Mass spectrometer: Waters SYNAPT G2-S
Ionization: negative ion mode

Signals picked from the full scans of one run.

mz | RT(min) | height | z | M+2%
337.186 | 0.96 | 5.1e2 | - | -
485.279 | 0.96 | 4.8e2 | - | -
626.265 | 1.04 | 2.6e3 | 1 | -
339.201 | 1.09 | 5.9e4 | 1 | 2
171.947 | 1.09 | 6.6e2 | - | -
475.174 | 1.09 | 5.0e2 | - | -
424.178 | 1.09 | 4.5e2 | - | -
683.268 | 1.19 | 8.9e2 | 1 | -
473.284 | 1.24 | 1.5e3 | - | -
540.332 | 1.29 | 1.2e4 | - | -
480.310 | 1.29 | 9.6e3 | - | -
435.251 | 1.29 | 7.0e2 | - | -
61.988 | 1.34 | 9.2e2 | - | -
566.347 | 1.34 | 8.0e2 | - | -
174.956 | 1.39 | 6.9e3 | - | -
524.301 | 1.44 | 1.4e3 | - | -
695.429 | 1.57 | 2.8e5 | - | -
693.413 | 1.57 | 6.5e4 | 1 | -
513.276 | 1.62 | 3.8e3 | - | -
180.031 | 1.62 | 5.7e2 | - | -
691.279 | 1.67 | 3.0e3 | 1 | -
511.260 | 1.72 | 2.3e3 | 1 | -
715.476 | 1.72 | 6.6e2 | - | -
568.364 | 1.77 | 6.2e3 | 1 | -
508.342 | 1.77 | 2.8e3 | - | -
480.309 | 1.87 | 8.4e3 | - | -
333.257 | 2.10 | 1.7e4 | 1 | -
401.244 | 2.10 | 5.2e2 | - | -
243.968 | 2.48 | 5.6e2 | 1 | -
465.304 | 2.58 | 9.4e3 | 1 | 6
505.336 | 2.63 | 5.8e3 | - | -
355.158 | 2.74 | 3.9e3 | 1 | 8
255.233 | 2.74 | 3.6e3 | 1 | -
180.114 | 2.74 | 4.8e2 | - | -
384.161 | 2.74 | 4.4e2 | - | -
561.381 | 2.79 | 9.1e3 | - | -
485.281 | 2.79 | 3.0e3 | - | -
327.189 | 2.97 | 6.7e2 | - | -
601.411 | 3.02 | 4.6e2 | - | -
247.810 | 3.07 | 7.2e2 | - | -
178.880 | 3.22 | 2.2e3 | - | -
266.151 | 3.50 | 9.1e2 | - | -
159.977 | 3.50 | 5.7e2 | - | -
321.211 | 3.60 | 1.2e3 | - | -
115.921 | 3.70 | 2.3e3 | 1 | -
335.225 | 3.75 | 4.9e2 | - | -
283.264 | 3.80 | 1.2e4 | 1 | 2
383.190 | 3.80 | 8.8e3 | 1 | 8
293.178 | 3.80 | 5.2e3 | - | -
501.314 | 3.80 | 5.1e3 | 1 | 8
837.481 | 3.80 | 2.1e3 | - | -
1063.650 | 3.80 | 9.9e2 | 1 | 30
299.259 | 3.80 | 8.4e2 | - | -
351.252 | 3.80 | 7.2e2 | - | -
381.192 | 3.80 | 7.1e2 | - | -
271.228 | 3.80 | 6.8e2 | - | -
515.330 | 3.80 | 6.0e2 | 1 | -
297.244 | 3.80 | 6.0e2 | - | -
379.157 | 3.80 | 5.9e2 | 1 | 26
412.192 | 3.80 | 5.8e2 | - | -
505.337 | 3.80 | 5.2e2 | 1 | -
468.219 | 3.80 | 4.8e2 | 1 | -
294.950 | 3.80 | 4.5e2 | - | -
335.188 | 3.80 | 4.4e2 | - | -
100.934 | 3.85 | 1.6e3 | - | -
381.173 | 3.85 | 5.6e2 | - | -
791.488 | 3.85 | 5.0e2 | - | -
477.325 | 4.03 | 4.3e2 | - | -
369.302 | 4.08 | 7.5e2 | - | -
491.343 | 4.23 | 5.3e2 | - | -
817.507 | 4.28 | 1.4e3 | 1 | -
180.878 | 4.41 | 1.2e3 | - | -
793.503 | 4.46 | 6.5e2 | - | -
769.504 | 4.67 | 3.5e3 | 1 | -
966.662 | 4.67 | 6.1e2 | - | -
966.668 | 4.72 | 5.3e2 | - | -
805.409 | 4.72 | 4.3e2 | - | -
327.190 | 4.82 | 6.5e2 | - | -
793.506 | 4.90 | 4.4e2 | - | -
722.499 | 4.95 | 4.2e3 | 1 | 15
335.225 | 5.00 | 5.5e2 | - | -
819.519 | 5.05 | 2.1e3 | 1 | -
745.550 | 5.05 | 1.7e3 | - | -
848.548 | 5.10 | 8.8e2 | - | -
881.521 | 5.15 | 8.0e3 | - | -
769.505 | 5.15 | 6.6e3 | - | -
748.515 | 5.15 | 5.5e3 | 1 | -
688.493 | 5.15 | 1.9e3 | - | -
269.213 | 5.15 | 4.2e2 | - | -
798.531 | 5.25 | 4.8e3 | 1 | -
806.499 | 5.30 | 2.0e3 | - | -
745.503 | 5.30 | 7.8e2 | 1 | -
807.503 | 5.38 | 8.0e3 | 1 | -
795.519 | 5.38 | 6.7e2 | 1 | -
774.529 | 5.43 | 1.4e4 | 1 | 9
714.509 | 5.43 | 6.4e3 | 1 | -
824.546 | 5.43 | 3.1e3 | - | -
764.523 | 5.43 | 1.1e3 | 1 | -
137.024 | 5.43 | 8.7e2 | - | -
857.520 | 5.48 | 4.9e4 | 1 | -
288.140 | 5.53 | 1.5e3 | - | -
732.482 | 5.53 | 4.3e2 | - | -
771.520 | 5.58 | 5.1e3 | 1 | 11
883.536 | 5.58 | 2.8e3 | 1 | 17
833.520 | 5.63 | 4.7e4 | 1 | 10
800.547 | 5.63 | 1.4e4 | 1 | 11
741.527 | 5.63 | 2.2e3 | - | -
901.507 | 5.63 | 1.6e3 | - | -
225.015 | 5.63 | 4.5e2 | - | -
782.499 | 5.68 | 2.6e3 | 1 | -
736.482 | 5.68 | 1.2e3 | - | -
838.483 | 5.68 | 9.7e2 | - | -
294.181 | 5.68 | 8.4e2 | - | -
260.036 | 5.68 | 4.9e2 | - | -
824.546 | 5.73 | 4.7e3 | 1 | -
736.493 | 5.73 | 4.1e3 | - | -
850.562 | 5.73 | 1.4e3 | 1 | -
764.523 | 5.73 | 1.2e3 | - | -
1064.653 | 5.73 | 6.1e2 | 1 | -
859.536 | 5.78 | 2.7e3 | - | -
758.498 | 5.86 | 5.8e3 | 1 | 10
821.534 | 5.91 | 7.0e2 | 1 | -
826.560 | 5.96 | 5.6e3 | 1 | 16
712.493 | 5.96 | 2.1e3 | - | -
766.540 | 5.96 | 1.8e3 | - | -
797.534 | 5.96 | 5.3e2 | - | -
383.354 | 5.96 | 5.3e2 | - | -
859.536 | 6.06 | 5.6e3 | 1 | 14
762.509 | 6.06 | 6.6e2 | - | -
501.314 | 6.11 | 5.3e3 | 1 | 6
235.101 | 6.11 | 2.1e3 | - | -
309.173 | 6.11 | 1.6e3 | - | -
353.215 | 6.11 | 1.3e3 | - | -
367.231 | 6.11 | 1.2e3 | 1 | -
221.084 | 6.11 | 1.1e3 | - | -
421.226 | 6.11 | 9.3e2 | - | -
337.205 | 6.11 | 8.9e2 | - | -
187.042 | 6.11 | 8.1e2 | - | -
473.283 | 6.11 | 7.9e2 | 1 | -
223.008 | 6.11 | 7.5e2 | - | -
485.274 | 6.11 | 7.2e2 | - | -
515.331 | 6.11 | 6.6e2 | - | -
279.163 | 6.11 | 6.4e2 | - | -
307.195 | 6.11 | 5.8e2 | - | -
313.167 | 6.11 | 5.6e2 | - | -
395.261 | 6.11 | 5.5e2 | - | -
1003.690 | 6.11 | 5.3e2 | - | -
342.200 | 6.11 | 5.2e2 | - | -
477.327 | 6.11 | 5.0e2 | - | -
283.191 | 6.11 | 4.3e2 | - | -
800.547 | 6.16 | 8.7e3 | 1 | 13
740.523 | 6.16 | 2.9e3 | 1 | -
381.248 | 6.16 | 7.8e2 | - | -
277.146 | 6.16 | 4.8e2 | - | -
747.567 | 6.26 | 4.8e4 | 1 | -
687.546 | 6.26 | 3.2e4 | 1 | -
784.513 | 6.26 | 2.0e3 | 1 | -
815.556 | 6.26 | 1.8e3 | 1 | -
850.562 | 6.34 | 6.4e4 | 1 | 13
790.540 | 6.34 | 3.4e4 | 1 | 9
791.494 | 6.34 | 8.8e2 | - | -
750.530 | 6.39 | 2.7e4 | 1 | 10
740.494 | 6.39 | 1.1e3 | 1 | 24
818.519 | 6.39 | 6.2e2 | - | -
690.509 | 6.44 | 1.8e4 | 1 | -
859.536 | 6.44 | 1.5e3 | 1 | -
885.550 | 6.54 | 2.4e3 | 1 | 19
876.577 | 6.54 | 1.7e3 | 1 | -
355.159 | 6.54 | 1.2e3 | - | -
747.519 | 6.54 | 1.1e3 | - | -
712.493 | 6.54 | 1.1e3 | - | -
773.583 | 6.54 | 1.1e3 | - | -
180.973 | 6.59 | 6.3e2 | - | -
776.546 | 6.65 | 1.8e5 | 1 | 8
716.525 | 6.65 | 1.1e5 | 1 | 7
809.518 | 6.65 | 1.5e4 | 1 | 12
909.551 | 6.65 | 1.3e4 | 1 | 14
844.534 | 6.65 | 2.0e3 | 1 | -
784.514 | 6.65 | 1.3e3 | - | -
166.099 | 6.65 | 6.2e2 | - | -
717.474 | 6.65 | 6.1e2 | - | -
791.490 | 6.70 | 1.1e3 | - | -
253.218 | 6.70 | 7.9e2 | - | -
826.562 | 6.75 | 1.8e5 | 1 | 9
762.509 | 6.75 | 3.9e4 | 1 | 10
773.535 | 6.75 | 3.2e3 | 1 | -
303.233 | 6.75 | 2.2e3 | - | -
480.310 | 6.75 | 1.4e3 | - | -
817.511 | 6.75 | 4.8e2 | - | -
157.012 | 6.75 | 4.6e2 | - | -
766.540 | 6.82 | 7.2e4 | 1 | 8
894.549 | 6.82 | 2.2e3 | - | -
816.533 | 6.82 | 1.2e3 | - | -
1017.658 | 6.82 | 5.0e2 | - | -
835.535 | 6.88 | 4.5e4 | 1 | 9
834.530 | 6.88 | 1.1e4 | - | -
747.498 | 6.88 | 9.3e2 | - | -
856.511 | 6.88 | 7.7e2 | - | -
570.468 | 6.88 | 5.6e2 | - | -
852.577 | 6.93 | 7.8e3 | 1 | 15
788.524 | 6.93 | 4.0e3 | 1 | -
749.583 | 6.93 | 1.5e3 | - | -
689.562 | 6.93 | 1.1e3 | - | -
580.495 | 6.93 | 9.6e2 | - | -
207.139 | 6.93 | 4.3e2 | - | -
792.553 | 6.98 | 3.8e3 | 1 | 14
802.562 | 7.03 | 6.8e5 | 1 | 8
742.540 | 7.03 | 2.5e5 | 1 | 8
870.549 | 7.03 | 5.4e3 | 1 | 14
713.475 | 7.03 | 3.7e3 | 1 | 37
480.310 | 7.03 | 3.6e3 | - | -
939.642 | 7.03 | 3.1e3 | 1 | 40
89.024 | 7.03 | 1.7e3 | - | -
201.038 | 7.03 | 1.5e3 | - | -
743.487 | 7.03 | 1.4e3 | 1 | -
854.526 | 7.03 | 1.1e3 | 1 | -
846.587 | 7.03 | 8.8e2 | - | -
224.999 | 7.03 | 8.4e2 | - | -
341.109 | 7.03 | 5.3e2 | - | -
788.973 | 7.03 | 5.2e2 | - | -
639.448 | 7.03 | 4.3e2 | - | -
885.552 | 7.08 | 2.7e5 | 1 | 10
279.232 | 7.08 | 6.1e3 | 1 | -
953.538 | 7.08 | 2.4e3 | - | -
949.671 | 7.08 | 1.3e3 | 1 | -
793.536 | 7.08 | 1.3e3 | - | -
794.531 | 7.08 | 1.2e3 | 1 | -
819.550 | 7.08 | 8.9e2 | 1 | -
236.105 | 7.08 | 6.6e2 | - | -
387.112 | 7.08 | 5.6e2 | - | -
463.308 | 7.08 | 4.8e2 | - | -
487.304 | 7.08 | 4.8e2 | - | -
688.492 | 7.13 | 4.3e3 | 1 | -
792.493 | 7.13 | 4.8e2 | - | -
911.567 | 7.18 | 2.8e3 | - | -
139.007 | 7.18 | 1.8e3 | - | -
760.514 | 7.18 | 1.7e3 | 1 | -
738.508 | 7.23 | 1.3e5 | 1 | -
828.578 | 7.23 | 1.9e4 | 1 | 11
768.556 | 7.23 | 7.7e3 | 1 | -
303.232 | 7.23 | 1.0e3 | - | -
747.519 | 7.31 | 5.0e3 | 1 | 13
1063.649 | 7.31 | 1.5e3 | 1 | 39
174.002 | 7.31 | 8.3e2 | - | -
966.661 | 7.31 | 8.3e2 | 1 | 23
962.648 | 7.31 | 6.1e2 | 1 | -
1017.658 | 7.31 | 5.0e2 | 1 | -
861.552 | 7.36 | 1.3e5 | 1 | 10
810.530 | 7.36 | 3.0e4 | 1 | -
929.538 | 7.36 | 2.6e3 | - | -
723.500 | 7.36 | 2.5e3 | 1 | -
837.481 | 7.36 | 2.0e3 | 1 | 26
327.188 | 7.36 | 6.2e2 | - | -
813.538 | 7.36 | 5.9e2 | - | -
491.358 | 7.36 | 4.4e2 | - | -
900.498 | 7.36 | 4.4e2 | - | -
832.512 | 7.41 | 1.6e3 | 1 | -
116.928 | 7.41 | 7.2e2 | - | -
764.524 | 7.46 | 2.6e4 | 1 | 11
158.975 | 7.46 | 2.2e3 | - | -
100.933 | 7.46 | 1.5e3 | - | -
836.546 | 7.46 | 1.1e3 | 1 | -
611.312 | 7.46 | 4.5e2 | - | -
714.507 | 7.51 | 9.1e4 | 1 | 7
782.495 | 7.51 | 3.0e3 | 1 | -
850.483 | 7.51 | 6.8e2 | - | -
852.577 | 7.56 | 5.2e3 | 1 | -
824.545 | 7.56 | 1.6e3 | 1 | -
305.250 | 7.56 | 7.9e2 | - | -
967.663 | 7.56 | 5.4e2 | - | -
828.578 | 7.61 | 1.1e5 | 1 | 10
768.556 | 7.61 | 6.5e4 | 1 | 8
786.530 | 7.61 | 3.5e4 | 1 | 9
699.498 | 7.61 | 3.8e3 | 1 | -
790.559 | 7.61 | 2.0e3 | 1 | 98
896.565 | 7.61 | 1.5e3 | 1 | -
818.549 | 7.61 | 8.0e2 | - | -
730.540 | 7.61 | 7.1e2 | - | -
876.499 | 7.61 | 4.8e2 | - | -
419.257 | 7.61 | 4.7e2 | - | -
270.208 | 7.61 | 4.5e2 | - | -
808.512 | 7.66 | 1.5e3 | 1 | -
740.524 | 7.71 | 1.2e4 | 1 | 10
791.542 | 7.71 | 5.0e2 | - | -
598.506 | 7.79 | 1.0e3 | 1 | -
552.500 | 7.79 | 6.3e2 | 1 | -
588.478 | 7.79 | 5.9e2 | - | -
294.951 | 7.79 | 4.2e2 | - | -
854.593 | 7.84 | 4.0e3 | 1 | 17
794.569 | 7.84 | 1.3e3 | 1 | -
887.566 | 7.89 | 5.5e4 | 1 | 12
911.566 | 7.89 | 1.8e3 | - | -
955.554 | 7.89 | 1.5e3 | - | -
773.534 | 7.89 | 1.3e3 | 1 | -
393.172 | 7.89 | 7.1e2 | - | -
384.193 | 7.94 | 6.6e2 | - | -
289.142 | 7.94 | 4.9e2 | - | -
178.880 | 7.99 | 2.0e3 | - | -
764.524 | 8.04 | 6.1e3 | 1 | -
115.921 | 8.04 | 2.1e3 | - | -
740.525 | 8.09 | 8.2e3 | 1 | 12
816.578 | 8.09 | 2.0e3 | 1 | -
722.514 | 8.14 | 2.6e3 | - | -
355.159 | 8.14 | 1.3e3 | - | -
180.878 | 8.14 | 9.5e2 | - | -
260.036 | 8.14 | 4.8e2 | - | -
812.546 | 8.19 | 1.7e4 | 1 | 10
836.545 | 8.19 | 2.1e3 | 1 | -
725.514 | 8.19 | 9.5e2 | 1 | -
834.529 | 8.19 | 9.0e2 | 1 | -
740.494 | 8.19 | 8.8e2 | - | -
341.200 | 8.19 | 8.1e2 | - | -
724.511 | 8.19 | 5.0e2 | 1 | 83
611.314 | 8.19 | 4.9e2 | 1 | -
775.599 | 8.27 | 7.8e3 | 1 | 10
715.577 | 8.27 | 4.2e3 | 1 | 9
854.593 | 8.27 | 3.9e3 | 1 | 13
794.573 | 8.27 | 1.4e3 | 1 | -
843.589 | 8.27 | 4.4e2 | - | -
878.592 | 8.32 | 1.2e4 | 1 | 15
818.572 | 8.32 | 3.0e3 | 1 | -
766.539 | 8.32 | 1.6e3 | 1 | -
168.989 | 8.32 | 1.5e3 | - | -
752.524 | 8.32 | 1.4e3 | - | -
748.530 | 8.32 | 6.4e2 | 1 | -
131.013 | 8.37 | 6.0e2 | - | -
778.561 | 8.42 | 5.9e4 | 1 | 8
718.540 | 8.42 | 2.3e4 | 1 | 7
846.549 | 8.42 | 8.7e2 | - | -
337.205 | 8.47 | 5.6e2 | - | -
775.549 | 8.52 | 7.8e2 | - | -
397.226 | 8.52 | 5.7e2 | 1 | -
887.567 | 8.58 | 4.6e3 | 1 | -
913.583 | 8.58 | 2.3e3 | 1 | -
740.523 | 8.58 | 1.0e3 | - | -
201.038 | 8.63 | 1.0e3 | - | -
740.250 | 8.81 | 5.6e2 | - | -
790.252 | 8.86 | 2.2e4 | 1 | 11
858.216 | 8.86 | 9.4e2 | - | -
171.884 | 8.86 | 4.3e2 | - | -
854.281 | 8.91 | 8.0e4 | 1 | 11
794.281 | 8.91 | 3.3e4 | 1 | 8
922.244 | 8.91 | 1.2e3 | 1 | -
838.255 | 8.91 | 1.1e3 | 1 | -
740.223 | 8.91 | 9.6e2 | - | -
844.257 | 8.91 | 7.5e2 | - | -
716.214 | 8.91 | 4.4e2 | - | -
966.309 | 8.96 | 7.5e2 | 1 | 27
931.215 | 8.96 | 5.2e2 | 1 | -
863.251 | 9.01 | 1.3e4 | 1 | 15
173.939 | 9.01 | 7.5e2 | - | -
224.721 | 9.01 | 5.3e2 | - | -
880.289 | 9.06 | 9.6e2 | 1 | -
736.212 | 9.06 | 6.3e2 | - | -
353.070 | 9.11 | 6.0e2 | - | -
608.305 | 9.16 | 9.9e2 | - | -
598.284 | 9.16 | 4.9e2 | - | -
279.131 | 9.24 | 9.4e2 | - | -
830.291 | 9.29 | 1.9e5 | 1 | 10
770.291 | 9.29 | 7.6e4 | 1 | 8
716.263 | 9.29 | 1.1e4 | 1 | 9
713.214 | 9.29 | 2.8e3 | 1 | 41
898.253 | 9.29 | 2.4e3 | 1 | -
939.300 | 9.29 | 2.0e3 | 1 | 48
820.265 | 9.29 | 1.5e3 | 1 | 42
723.239 | 9.29 | 1.3e3 | 1 | 28
88.992 | 9.29 | 1.2e3 | - | -
200.965 | 9.29 | 1.0e3 | - | -
791.201 | 9.29 | 9.6e2 | - | -
784.227 | 9.29 | 5.5e2 | - | -
788.686 | 9.29 | 5.5e2 | - | -
889.257 | 9.34 | 1.0e3 | - | -
221.074 | 9.34 | 4.9e2 | - | -
788.258 | 9.39 | 3.7e3 | 1 | 12
856.298 | 9.39 | 7.1e2 | 1 | -
1017.289 | 9.49 | 5.6e2 | 1 | -
839.179 | 9.49 | 5.0e2 | 1 | -
201.922 | 9.49 | 4.2e2 | - | -
766.261 | 9.54 | 4.6e5 | 1 | 8
834.224 | 9.54 | 1.1e4 | 1 | 12
303.122 | 9.54 | 4.1e3 | - | -
902.185 | 9.54 | 2.5e3 | 1 | -
896.172 | 9.54 | 1.8e3 | 1 | -
851.203 | 9.54 | 1.6e3 | 1 | -
850.192 | 9.54 | 1.5e3 | - | -
1063.263 | 9.54 | 1.5e3 | 1 | 36
581.315 | 9.54 | 1.3e3 | 1 | -
824.198 | 9.54 | 1.0e3 | 1 | 53
775.267 | 9.54 | 8.8e2 | - | -
502.134 | 9.54 | 8.1e2 | 1 | -
970.149 | 9.54 | 6.9e2 | 1 | -
964.135 | 9.54 | 6.7e2 | - | -
878.234 | 9.54 | 5.8e2 | - | -
584.313 | 9.64 | 2.4e3 | 1 | -
792.266 | 9.64 | 1.9e3 | 1 | -
574.288 | 9.64 | 1.2e3 | - | -
465.135 | 9.72 | 7.6e2 | - | -
736.212 | 9.87 | 7.1e2 | 1 | -
202.986 | 9.87 | 4.8e2 | - | -
742.268 | 9.92 | 1.1e5 | 1 | 8
